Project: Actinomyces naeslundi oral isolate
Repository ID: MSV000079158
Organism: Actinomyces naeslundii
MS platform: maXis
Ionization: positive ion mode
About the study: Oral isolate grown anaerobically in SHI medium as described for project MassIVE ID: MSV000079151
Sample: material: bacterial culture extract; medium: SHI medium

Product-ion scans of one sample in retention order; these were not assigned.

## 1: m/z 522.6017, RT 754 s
522.596=100 | 274.067=12 | 271.113=11 | 242.795=11 | 387.780=10 | 354.925=10 | 350.940=9 | 315.870=9 | 105.070=8 | 447.348=8 | 518.849=8 | 483.243=8 | 304.903=8 | 388.286=8 | 519.502=8 | 493.906=7 | 467.235=6 | 482.963=6 | 270.313=6 | 298.918=6 | 468.220=6 | 506.466=6 | 217.108=6 | 457.167=5 | 155.029=5 | 336.926=5 | 382.336=5

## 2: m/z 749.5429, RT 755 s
749.536=100 | 612.547=19 | 184.073=17 | 441.297=15 | 611.531=14 | 150.123=14 | 346.884=13 | 550.870=13 | 437.278=12 | 184.890=12 | 496.914=12 | 129.051=11 | 423.231=11 | 681.854=11 | 268.961=11 | 332.292=11 | 709.537=11 | 356.197=11 | 368.891=11 | 208.883=10 | 463.140=10 | 566.847=10 | 745.065=10 | 411.356=10 | 670.490=10 | 723.521=10 | 745.972=10 | 312.210=9 | 390.241=9 | 518.844=9 | 226.947=9 | 730.599=9 | 646.883=9 | 491.000=9 | 747.680=9 | 327.229=9

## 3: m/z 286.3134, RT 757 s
286.312=100 | 135.006=16 | 242.197=16 | 121.062=15 | 122.105=14 | 153.137=14 | 284.286=13 | 111.115=12 | 215.203=11 | 187.148=11 | 206.191=11 | 199.170=10 | 235.905=8

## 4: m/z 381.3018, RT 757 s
381.297=100 | 237.193=7 | 142.001=5 | 211.069=5 | 224.101=5 | 320.923=5 | 313.195=5 | 109.104=5 | 184.081=5 | 378.795=5 | 372.289=5 | 322.212=4 | 125.096=4 | 158.969=4 | 204.135=4 | 339.235=4 | 357.197=4 | 179.005=4 | 295.206=4 | 169.092=4 | 189.006=4 | 249.147=4 | 285.108=3 | 269.186=3 | 149.008=3 | 155.017=3 | 231.051=3 | 311.995=3 | 271.093=3 | 107.966=3 | 243.941=3 | 318.259=3 | 359.759=3 | 377.460=3 | 378.280=3 | 365.352=2

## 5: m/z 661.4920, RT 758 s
661.485=100 | 659.979=10 | 157.103=9 | 535.304=7 | 302.195=6 | 327.690=6 | 226.952=6 | 341.365=6 | 617.196=5 | 145.101=5 | 163.103=5 | 346.202=5 | 473.272=5 | 345.207=5 | 659.543=5 | 290.086=5 | 359.223=4 | 492.346=4 | 659.396=4 | 184.073=4 | 209.136=4 | 400.315=4 | 592.857=4 | 250.244=4 | 270.988=4 | 619.169=4 | 658.424=4 | 233.162=4 | 325.137=4 | 447.213=4 | 520.491=4 | 340.879=4 | 550.239=4 | 659.497=4 | 486.134=4 | 271.884=3

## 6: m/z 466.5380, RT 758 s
466.535=100 | 107.089=18 | 194.938=16 | 165.130=13 | 224.933=13 | 259.916=13 | 159.047=13 | 448.291=12 | 237.052=12 | 281.039=12 | 311.015=11 | 196.020=11 | 355.150=11 | 376.985=11 | 199.190=10 | 464.344=10 | 265.081=9 | 267.257=9 | 370.874=9 | 458.862=9 | 464.421=9 | 336.974=9 | 383.115=9 | 444.230=7 | 447.352=7 | 463.808=6 | 372.781=6

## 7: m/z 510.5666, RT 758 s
510.559=100 | 508.581=26 | 98.985=22 | 184.892=18 | 369.736=18 | 469.319=18 | 182.995=18 | 238.138=17 | 323.241=16 | 254.287=15 | 293.025=15 | 209.084=14 | 465.189=14 | 245.803=14 | 467.118=14 | 479.828=14 | 441.784=13 | 245.120=13 | 369.354=12 | 202.900=12 | 253.136=12 | 382.340=12 | 465.249=12 | 286.309=11 | 266.217=11 | 495.818=11 | 375.958=11 | 465.811=11 | 313.255=10 | 332.292=10 | 383.329=10 | 238.117=9 | 217.962=9 | 492.801=9 | 382.295=8 | 269.298=8

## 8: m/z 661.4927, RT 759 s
661.483=100 | 423.325=5 | 528.961=4 | 137.009=4 | 616.188=4 | 320.863=4 | 659.492=4 | 173.130=4 | 448.941=4 | 496.909=4 | 250.175=4 | 174.140=3 | 473.475=3 | 252.883=3 | 327.215=3 | 354.269=3 | 617.176=3 | 658.444=3 | 133.084=3 | 329.129=3 | 353.285=3 | 438.190=3 | 333.174=3 | 475.092=3 | 535.291=3 | 558.161=3 | 659.407=3 | 618.194=3 | 621.400=3 | 646.625=3 | 340.204=3 | 292.297=3 | 375.210=3 | 135.001=3 | 659.973=3 | 590.360=2

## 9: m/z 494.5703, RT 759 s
494.567=100 | 270.321=13 | 456.227=11 | 183.054=11 | 325.801=11 | 253.127=10 | 367.249=10 | 387.118=10 | 190.935=9 | 233.046=9 | 478.499=9 | 311.851=8 | 453.790=8 | 385.866=8 | 471.213=8 | 271.326=7 | 357.284=7 | 254.855=6 | 317.205=6 | 183.078=6 | 221.031=5 | 296.730=5

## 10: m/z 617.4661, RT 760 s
617.458=100 | 557.167=15 | 540.012=9 | 477.989=7 | 413.974=6 | 558.166=6 | 476.000=6 | 291.941=6 | 559.177=6 | 414.891=5 | 499.151=5 | 207.006=5 | 184.889=5 | 353.962=4 | 273.017=4 | 283.896=4 | 200.957=4 | 285.272=4 | 522.167=4 | 205.968=4 | 538.044=4 | 229.146=4 | 270.190=4 | 285.958=4 | 349.974=4 | 435.988=4 | 520.009=4 | 558.031=4 | 267.940=4 | 347.926=4 | 365.976=4 | 165.079=3 | 188.963=3 | 287.947=3 | 325.183=3 | 329.956=3

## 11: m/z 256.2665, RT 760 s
256.263=100 | 213.138=7 | 163.149=6 | 235.168=6 | 197.038=6 | 239.236=5 | 183.175=3

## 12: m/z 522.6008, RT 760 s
522.595=100 | 271.323=14 | 342.770=10 | 227.225=9 | 120.077=9 | 505.342=8 | 209.009=8 | 226.946=8 | 381.340=8 | 103.038=7 | 136.004=7 | 206.056=7 | 184.889=7 | 344.892=7 | 514.848=7 | 301.904=6 | 134.996=6 | 466.344=6 | 270.321=6 | 381.301=5 | 519.301=5 | 398.886=5 | 480.207=5 | 461.222=5 | 386.006=4 | 437.199=4 | 507.402=4 | 463.876=4 | 517.702=3

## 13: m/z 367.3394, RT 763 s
367.335=100 | 365.137=29 | 121.097=18 | 301.212=16 | 110.102=15 | 135.117=15 | 288.275=14 | 345.170=14 | 91.056=14 | 147.118=14 | 199.153=14 | 228.183=14 | 145.102=13 | 252.137=13 | 137.134=13 | 259.249=13 | 243.208=13 | 324.746=12 | 193.194=12 | 290.076=12 | 183.119=12 | 198.140=12 | 233.216=12 | 303.224=12 | 179.181=11 | 213.161=11 | 273.260=11 | 177.160=11 | 188.148=11 | 173.135=10 | 95.092=10 | 163.976=10 | 172.173=10 | 264.265=10 | 133.105=10 | 247.253=10

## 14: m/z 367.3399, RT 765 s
367.338=100 | 159.117=39 | 173.129=17 | 145.098=16 | 171.125=14 | 117.072=12 | 185.130=12 | 187.148=11 | 170.997=11 | 357.295=11 | 123.118=10 | 199.013=10 | 219.209=10 | 161.130=10 | 143.086=10 | 159.097=10 | 247.245=10 | 307.149=10 | 365.141=10 | 173.083=10 | 261.250=10 | 359.276=10 | 131.089=9 | 243.214=9 | 271.290=9 | 311.289=9 | 147.119=9 | 142.084=9 | 191.185=9 | 152.151=9 | 183.116=8 | 144.093=8 | 337.182=8 | 177.162=8 | 255.214=8 | 107.087=8

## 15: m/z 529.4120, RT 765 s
529.406=100 | 107.087=4 | 158.964=4 | 504.363=4 | 301.922=4 | 109.096=4 | 226.956=4 | 484.342=4 | 511.395=4 | 163.114=3 | 473.389=3 | 344.312=3 | 136.111=3 | 467.385=3 | 493.251=3 | 527.259=3 | 461.304=3 | 185.884=2 | 234.955=2 | 484.398=2 | 495.340=2 | 521.040=2 | 526.857=2

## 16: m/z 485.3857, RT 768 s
485.379=100 | 378.393=10 | 465.310=9 | 117.073=9 | 283.095=8 | 385.362=8 | 358.315=7 | 212.955=7 | 232.114=6 | 483.286=5 | 406.342=5 | 482.525=5 | 371.836=5 | 483.440=5 | 384.909=5 | 482.346=5 | 483.323=5 | 469.116=4 | 483.370=4

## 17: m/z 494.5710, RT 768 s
168.038=100 | 358.319=91 | 298.340=89 | 181.086=85 | 184.889=83 | 176.977=80 | 455.330=80 | 254.281=78 | 270.307=78 | 252.905=77 | 382.799=77 | 492.535=77 | 458.841=72 | 155.126=71 | 453.786=71 | 491.308=66 | 447.849=65 | 281.133=61 | 344.035=60 | 492.314=60 | 428.817=58 | 451.495=57 | 151.129=54 | 375.059=52 | 293.990=51 | 492.438=51 | 238.875=46 | 249.043=42 | 272.974=42 | 242.287=37 | 451.204=37

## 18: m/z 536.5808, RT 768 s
536.579=100 | 282.281=32 | 282.314=12 | 192.942=11 | 449.915=11 | 260.944=11 | 299.298=11 | 244.974=10 | 336.926=10 | 534.389=10 | 341.195=10 | 497.295=10 | 281.296=9 | 134.999=9 | 285.306=9 | 467.355=9 | 155.119=9 | 326.340=8 | 520.781=8 | 283.314=8 | 286.312=8 | 366.407=8 | 284.296=8 | 372.769=8 | 265.973=7 | 280.893=7 | 354.366=7 | 479.989=7 | 260.908=7 | 331.089=7 | 472.350=7 | 523.478=7 | 296.901=7 | 264.272=7 | 341.364=7 | 520.581=7

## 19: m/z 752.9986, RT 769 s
752.991=100 | 611.532=24 | 270.979=20 | 568.508=15 | 694.540=15 | 622.194=14 | 348.892=13 | 346.121=13 | 715.013=12 | 191.067=12 | 184.092=12 | 221.141=12 | 414.911=12 | 751.363=12 | 243.941=11 | 674.784=11 | 172.931=11 | 200.940=11 | 125.000=11 | 423.321=11 | 471.330=11 | 164.012=11 | 171.114=11 | 171.013=11 | 507.846=11 | 680.887=11 | 269.229=10 | 281.964=10 | 349.844=10 | 613.551=10 | 275.905=10 | 503.934=10 | 538.732=10 | 625.873=10 | 158.962=10 | 469.013=10

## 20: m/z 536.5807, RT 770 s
536.575=100 | 282.278=23 | 284.297=23 | 285.309=13 | 283.284=10 | 200.949=9 | 492.217=8 | 226.950=7 | 534.951=7 | 215.150=7 | 252.877=7 | 255.253=7 | 380.412=6 | 217.108=6 | 470.354=6 | 447.815=6 | 449.417=6 | 533.824=5 | 184.976=5 | 259.153=5 | 479.270=5 | 521.572=5 | 378.261=5 | 286.309=5 | 287.299=5 | 493.295=5 | 495.078=4 | 102.092=4 | 239.137=4 | 336.791=4 | 472.341=4 | 521.613=4 | 464.528=4 | 518.354=4 | 534.403=3

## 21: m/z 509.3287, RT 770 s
492.545=100 | 451.373=62 | 507.331=52 | 220.943=51 | 184.887=50 | 306.901=50 | 240.268=47 | 284.322=47 | 308.885=45 | 442.960=45 | 381.123=43 | 184.070=42 | 282.320=42 | 372.904=41 | 254.283=41 | 244.977=38 | 330.198=36 | 226.956=34 | 287.316=34 | 444.872=34 | 310.867=32 | 493.550=32 | 472.013=31 | 207.040=30 | 382.297=28 | 451.796=28 | 366.818=27 | 313.900=27 | 358.319=27 | 358.959=26 | 494.428=26

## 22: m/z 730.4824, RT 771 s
730.472=100 | 184.074=39 | 728.568=13 | 727.574=10 | 146.984=9 | 270.981=8 | 587.526=8 | 151.112=8 | 728.416=8 | 312.990=7 | 726.583=7 | 590.563=7 | 147.117=7 | 320.866=7 | 341.243=7 | 596.133=7 | 625.967=6 | 256.268=6 | 503.894=6 | 338.272=6 | 353.206=6 | 559.352=6 | 575.541=6 | 597.645=6 | 686.997=6 | 709.118=6 | 226.953=6 | 600.924=6 | 158.965=6 | 659.527=6 | 726.572=6 | 376.900=5 | 548.476=5 | 616.202=5 | 673.394=5 | 683.106=5

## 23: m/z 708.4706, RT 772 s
708.460=100 | 184.074=29 | 705.584=16 | 706.533=9 | 173.077=7 | 704.576=7 | 185.076=6 | 341.144=6 | 705.513=6 | 249.184=5 | 125.083=5 | 200.949=5 | 281.961=5 | 122.065=5 | 205.120=5 | 429.307=5 | 446.183=5 | 412.895=4 | 684.902=4 | 647.885=4 | 705.978=4 | 639.413=4 | 678.194=4 | 311.298=4 | 471.334=4 | 503.840=4 | 706.472=4 | 278.928=4 | 339.121=4 | 706.586=4 | 124.998=4 | 273.096=4 | 278.171=4 | 320.863=4 | 442.813=4 | 291.232=4

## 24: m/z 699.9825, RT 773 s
184.073=100 | 699.978=25 | 561.520=24 | 559.503=23 | 562.529=22 | 339.295=21 | 697.538=18 | 376.265=17 | 325.275=16 | 380.793=14 | 436.317=13 | 698.447=13 | 362.920=13 | 368.123=12 | 121.102=11 | 233.231=11 | 514.433=11 | 655.455=11 | 364.257=11 | 123.116=11 | 559.276=11 | 200.957=10 | 237.221=10 | 360.870=10 | 216.925=10 | 341.239=10 | 135.123=10 | 479.361=10 | 289.256=10 | 329.157=10 | 353.326=10 | 663.053=10 | 678.505=10 | 696.529=10 | 698.132=10 | 127.105=9

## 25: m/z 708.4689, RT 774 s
708.463=100 | 184.074=52 | 704.579=10 | 705.583=10 | 185.077=9 | 479.487=5 | 706.530=5 | 86.095=5 | 228.963=4 | 541.530=4 | 287.235=4 | 125.000=4 | 173.083=4 | 450.954=4 | 193.119=4 | 157.100=4 | 565.520=4 | 706.468=4 | 706.766=4 | 469.198=4 | 706.605=4 | 670.474=3 | 359.212=3 | 365.135=3 | 406.952=3 | 566.500=3 | 705.968=3 | 186.077=3 | 358.198=3 | 429.773=3 | 564.498=3 | 621.504=3 | 706.132=3 | 421.267=3 | 557.254=3 | 618.179=3

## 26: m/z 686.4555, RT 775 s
686.445=100 | 651.100=5 | 629.387=4 | 684.432=4 | 399.896=4 | 594.165=4 | 634.555=4 | 213.170=4 | 277.932=4 | 336.926=4 | 151.132=3 | 186.120=3 | 377.224=3 | 462.865=3 | 571.195=3 | 353.281=3 | 683.210=3 | 184.079=3 | 522.129=3 | 375.930=3 | 554.912=3 | 270.973=3 | 386.210=3 | 135.001=3 | 552.926=3 | 553.835=3 | 445.871=3 | 477.054=3 | 507.518=3 | 521.117=3 | 658.209=3 | 202.022=3 | 325.201=3 | 597.416=3 | 601.465=3 | 669.386=3

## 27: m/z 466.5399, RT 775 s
466.535=100 | 444.247=21 | 305.157=11 | 455.330=10 | 256.102=9 | 428.335=9 | 135.001=9 | 243.285=9 | 215.951=9 | 403.310=9 | 239.775=8 | 285.252=8 | 214.252=8 | 381.881=8 | 390.343=8 | 265.963=7 | 428.870=7 | 464.322=7 | 252.883=6 | 325.187=6 | 262.928=6 | 378.811=6 | 334.177=5 | 390.370=5

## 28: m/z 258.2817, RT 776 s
258.279=100 | 231.109=41 | 201.175=33 | 103.070=23 | 245.083=23

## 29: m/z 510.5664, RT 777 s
510.559=100 | 318.791=15 | 200.949=11 | 489.779=11 | 177.979=10 | 282.330=9 | 298.972=9 | 354.333=9 | 128.142=9 | 184.073=9 | 226.949=9 | 286.322=9 | 398.843=9 | 492.539=9 | 467.875=8 | 508.544=8 | 221.153=8 | 352.395=8 | 469.788=7 | 135.006=7 | 508.308=7 | 306.880=7 | 508.411=7 | 507.375=7 | 493.560=6 | 238.897=6 | 451.339=6 | 471.096=6 | 268.299=6 | 447.933=6 | 492.495=6 | 149.110=5 | 333.294=5 | 269.229=5 | 453.790=5 | 506.573=5

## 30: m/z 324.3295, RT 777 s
324.328=100 | 307.297=18 | 156.136=12 | 240.234=12 | 293.761=12 | 285.302=12 | 114.093=11 | 91.055=11 | 95.083=11 | 150.140=11 | 227.222=11 | 191.184=10 | 135.124=10 | 163.152=10 | 286.315=9 | 254.255=9 | 255.895=9 | 285.276=9 | 135.105=9 | 289.289=8 | 125.134=8 | 211.202=7 | 308.308=7 | 149.137=5 | 207.152=5
